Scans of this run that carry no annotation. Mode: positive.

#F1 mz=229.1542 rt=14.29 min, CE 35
- W (0-15%): 113.9848 123.9980 126.0479 169.9513 211.1989
- M (15-50%): 69.8902
- S (50-100%): 142.0399

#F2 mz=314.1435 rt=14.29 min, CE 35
- W (0-15%): 106.9552 108.0262 135.0066 135.9109 152.0639 168.1473 181.9532 194.8910 212.0147 217.1716 224.0300 254.2996 268.1726 268.9891 278.2437 279.1186 297.0431 304.6805
- S (50-100%): 296.2812

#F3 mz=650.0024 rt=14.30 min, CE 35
- W (0-15%): 408.0561
- M (15-50%): 222.1921 246.0117 353.2267 379.9291 384.9548 410.2740 412.2720 488.3494 586.3156 587.0296 607.2883
- S (50-100%): 606.2531 632.1255 638.0158

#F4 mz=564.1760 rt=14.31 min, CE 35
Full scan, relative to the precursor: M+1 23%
- M (15-50%): 175.0471 233.0020 313.6727 325.1923 331.0615 354.0222 355.2209 382.1228 387.4244 388.1797 401.9923 405.0508 430.0883 434.0354 444.7744 447.9415 465.9625 474.7021 528.4421 546.2938
- S (50-100%): 360.1805 545.4709

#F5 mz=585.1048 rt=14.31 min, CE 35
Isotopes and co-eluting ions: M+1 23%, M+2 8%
- W (0-15%): 321.0836 331.0950 345.1621 358.3433 359.2491 362.9383 376.8832 387.2808 403.1771 405.0147 451.6823 455.2918 456.3137 493.1293 511.3490 524.5672 549.2847
- M (15-50%): 409.0642 422.0878 423.0317 566.9865
- S (50-100%): 381.1238

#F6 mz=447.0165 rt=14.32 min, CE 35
- W (0-15%): 225.0697 238.3005 249.9869 275.0246 285.1403 286.9712 293.1182 307.0953 313.2302 330.9625 339.9852 345.0423 359.1580 367.1554 385.1136 387.1294 405.3048 428.1989 437.3940
- M (15-50%): 152.0739 355.0649
- S (50-100%): 429.0391

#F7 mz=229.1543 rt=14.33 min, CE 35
- W (0-15%): 69.9198 113.9914 123.9973 126.0620 170.0602 211.0177
- S (50-100%): 142.0033

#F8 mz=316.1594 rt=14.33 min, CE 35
- W (0-15%): 130.0681 136.8699 142.0509 189.1832 210.1612 214.1463 219.2147 227.7375 255.2944 264.0473 269.0588 272.9954 280.2607 288.0211 299.8772 306.9248
- M (15-50%): 226.9347 270.2246 297.3477 298.9449
- S (50-100%): 154.0108 298.0797

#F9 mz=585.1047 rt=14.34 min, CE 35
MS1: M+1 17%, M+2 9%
- W (0-15%): 273.2411 297.1142 300.9141 303.0819 353.3058 379.0315 393.1212 405.0186 423.4101 439.2043 451.0047 454.9957 456.0829 493.0317 504.5527 523.1271 549.3794 573.4775
- M (15-50%): 409.0123 422.7101 566.9803
- S (50-100%): 381.2012

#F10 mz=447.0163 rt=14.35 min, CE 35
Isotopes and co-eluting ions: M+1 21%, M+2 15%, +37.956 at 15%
- W (0-15%): 153.0064 158.1869 177.0616 198.0792 243.1158 249.1136 265.3144 284.1314 314.1784 330.2083 341.0688 349.0489 366.9554 370.3194 384.9297 410.9280 417.3346 419.2483 429.9393
- M (15-50%): 152.1157 355.0211
- S (50-100%): 429.0540

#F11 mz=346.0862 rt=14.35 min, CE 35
- W (0-15%): 227.0636 282.1301 300.0247 327.2480
- M (15-50%): 271.0257
- S (50-100%): 328.0827

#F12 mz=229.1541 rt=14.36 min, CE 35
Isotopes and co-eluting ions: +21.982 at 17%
- W (0-15%): 113.9696 124.0774 126.0839 169.9128 210.9816
- M (15-50%): 70.0040
- S (50-100%): 141.9545

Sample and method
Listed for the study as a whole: Petroselinum crispum, blank sample
Instrument: LTQ-FT (Thermo Fisher Scientific)
This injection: cultivar: Paramount; treatment: greenhouse grown, 34S labeled; tissue: shoot; organism: Petroselinum crispum
Study: LC-MS analysis of parsley
